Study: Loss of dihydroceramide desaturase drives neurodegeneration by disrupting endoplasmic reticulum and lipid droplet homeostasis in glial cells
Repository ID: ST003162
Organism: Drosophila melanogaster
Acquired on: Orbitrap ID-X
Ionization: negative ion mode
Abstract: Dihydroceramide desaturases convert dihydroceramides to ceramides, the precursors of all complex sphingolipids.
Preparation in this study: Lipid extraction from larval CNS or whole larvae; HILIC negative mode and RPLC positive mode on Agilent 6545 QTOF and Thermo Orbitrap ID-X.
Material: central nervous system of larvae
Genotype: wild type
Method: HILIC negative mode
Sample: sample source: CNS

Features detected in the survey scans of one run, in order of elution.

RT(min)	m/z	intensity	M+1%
5.96	81.046	4.0e3	-
5.96	135.945	3.2e3	-
5.96	331.554	3.0e3	-
5.96	167.057	3.0e3	-
5.96	155.036	2.1e3	-
5.96	84.009	1.8e3	-
5.99	137.036	1.4e4	-
5.99	93.045	1.1e4	-
5.99	323.098	1.1e4	-
5.99	118.041	7.6e3	-
5.99	73.029	6.3e3	-
5.99	309.132	6.0e3	-
5.99	142.051	3.9e3	-
5.99	365.150	3.7e3	-
5.99	144.020	3.1e3	-
5.99	217.058	2.5e3	-
5.99	94.993	1.7e3	-
6.02	365.052	1.1e4	10
6.02	331.114	7.6e3	-
6.02	112.051	6.7e3	-
6.02	171.006	5.6e3	-
6.02	318.096	4.3e3	-
6.02	110.071	4.1e3	-
6.02	115.003	4.0e3	-
6.02	343.076	3.0e3	-
6.02	256.096	2.6e3	-
6.02	373.075	2.5e3	-
6.02	99.045	2.3e3	-
6.02	165.030	2.1e3	-
6.02	160.015	2.0e3	-
6.05	130.049	1.3e4	-
6.05	351.092	9.3e3	-
6.05	132.029	3.2e3	-
6.05	171.103	3.1e3	-
6.05	86.025	2.7e3	-
6.08	114.020	2.0e4	-
6.08	196.023	1.4e4	-
6.08	112.040	7.9e3	-
6.08	156.030	7.8e3	-
6.08	156.946	4.7e3	-
6.08	132.020	4.5e3	-
6.08	158.036	2.7e3	-
6.08	385.129	2.4e3	-
6.11	175.042	1.9e4	13
6.11	154.947	9.6e3	-
6.11	116.025	6.6e3	-
6.11	142.041	4.5e3	-
6.11	174.032	3.8e3	-
6.11	85.029	3.7e3	-
6.11	114.018	3.5e3	-
6.11	74.991	2.8e3	-
6.14	329.061	1.5e4	-
6.14	131.044	1.5e4	-
6.14	145.059	8.3e3	-
6.14	127.051	6.7e3	-
6.14	162.982	4.2e3	-
6.14	75.009	4.2e3	-
6.14	129.055	3.4e3	-
6.18	287.050	7.2e3	-
6.18	136.040	3.0e3	-
6.21	167.044	5.1e3	-
6.24	157.123	6.2e3	-
6.24	113.034	5.9e3	-
6.24	108.020	4.3e3	-
6.24	111.056	4.0e3	-
6.24	112.004	2.3e3	-
6.27	173.495	1.6e4	-
6.27	95.025	7.4e3	-
6.27	116.934	7.1e3	-
6.27	130.931	5.9e3	-
6.27	162.031	5.3e3	-
6.27	144.975	3.9e3	-
6.27	86.025	3.8e3	-
6.27	139.051	3.6e3	-
6.27	157.087	3.4e3	-
6.27	115.076	2.7e3	-
6.27	167.036	2.5e3	-
6.27	215.092	2.2e3	-
6.27	143.071	2.1e3	-
6.27	185.047	1.8e3	-
6.29	141.020	1.5e4	11
6.29	829.295	1.5e4	-
6.29	157.052	1.4e4	-
6.29	483.147	1.2e4	-
6.29	293.176	1.2e4	30
6.29	719.201	1.1e4	-
6.29	114.056	1.0e4	-
6.29	283.259	9.5e3	-
6.29	121.029	9.3e3	-
6.29	107.025	9.0e3	-
6.29	112.051	8.6e3	-
6.29	172.063	8.2e3	-
6.29	142.051	7.8e3	-
6.29	75.009	7.6e3	-
6.29	111.020	7.4e3	-
6.29	838.296	7.2e3	-
6.29	279.233	7.2e3	-
6.29	102.020	7.2e3	-
6.29	110.025	7.1e3	-
6.29	136.051	6.9e3	-
